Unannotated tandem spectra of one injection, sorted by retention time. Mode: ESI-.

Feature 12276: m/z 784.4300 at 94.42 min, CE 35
454.142(999)
293.256(222)
748.513(170)
311.228(87)
508.459(52)
439.232(36)

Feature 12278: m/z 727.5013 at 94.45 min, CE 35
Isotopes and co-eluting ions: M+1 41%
681.279(999)
589.669(321)
329.388(231)
368.992(185)
277.023(161)
572.130(158)
403.231(145)
607.537(126)
708.985(94)
690.815(88)
692.225(86)
689.308(76)
401.193(76)
311.089(71)

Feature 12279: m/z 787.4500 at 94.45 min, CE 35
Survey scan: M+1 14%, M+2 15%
456.129(999)
457.189(243)
327.255(155)
279.260(142)
295.228(99)
280.347(88)
699.398(86)
311.327(76)
751.509(73)
454.255(67)
700.447(57)
524.390(43)
748.689(42)
328.234(34)

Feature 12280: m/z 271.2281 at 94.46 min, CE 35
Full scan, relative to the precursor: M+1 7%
253.306(999)
225.195(821)
227.242(419)
255.168(346)
234.942(86)
127.894(80)
211.166(78)
229.150(77)
213.257(67)
251.111(59)
197.007(53)
95.055(52)
232.884(51)
193.115(49)

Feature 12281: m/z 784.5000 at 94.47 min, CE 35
454.285(999)
293.291(481)
311.367(316)
748.480(283)
508.387(80)
439.205(52)
490.333(50)
766.400(38)
740.166(37)
309.285(27)

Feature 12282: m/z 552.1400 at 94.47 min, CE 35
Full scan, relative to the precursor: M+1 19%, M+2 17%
456.371(999)
219.816(340)
455.367(325)
454.296(298)
516.016(290)
203.805(257)
534.580(177)
535.474(150)
514.295(150)
533.485(129)
506.319(106)
480.213(100)
293.201(94)
473.533(90)

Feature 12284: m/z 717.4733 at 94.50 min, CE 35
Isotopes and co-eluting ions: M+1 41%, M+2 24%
698.396(999)
681.396(704)
670.718(677)
701.408(640)
295.356(602)
310.113(590)
708.954(489)
384.931(467)
673.366(433)
468.667(429)
462.779(371)
603.349(371)
635.156(366)
680.591(361)

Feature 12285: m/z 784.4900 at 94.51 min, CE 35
454.213(999)
293.343(575)
311.240(334)
748.525(274)
508.352(102)
490.232(71)
766.361(54)
309.053(53)
295.302(47)
452.373(36)
439.239(36)
472.436(26)
740.298(23)
767.021(22)

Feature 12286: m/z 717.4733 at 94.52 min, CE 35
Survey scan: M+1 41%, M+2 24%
682.713(999)
521.792(865)
674.890(739)
589.090(723)
700.649(595)
671.625(535)
436.226(499)
366.890(429)
664.432(421)
644.186(413)
611.559(354)
646.126(311)
680.363(307)
229.195(272)

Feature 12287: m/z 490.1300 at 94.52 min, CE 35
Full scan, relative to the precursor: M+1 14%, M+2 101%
454.223(999)

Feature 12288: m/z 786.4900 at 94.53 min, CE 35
456.198(999)
454.307(357)
455.225(316)
279.294(313)
294.222(180)
311.272(166)
327.317(158)
749.533(135)
750.422(129)
699.618(124)
441.469(69)
476.566(69)
767.651(68)
295.303(64)

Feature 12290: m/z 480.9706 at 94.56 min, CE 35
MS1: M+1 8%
281.011(999)
331.088(989)
168.906(511)
219.012(417)
463.352(159)
437.467(118)
231.093(71)
444.162(67)
332.136(66)
462.565(55)
434.319(50)
439.480(48)
430.806(47)
281.963(46)

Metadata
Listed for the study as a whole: food metagenome, blank sample
Instrument: LTQ-FT (Thermo Fisher Scientific)
Run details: organism: food metagenome; food: Tofu
Data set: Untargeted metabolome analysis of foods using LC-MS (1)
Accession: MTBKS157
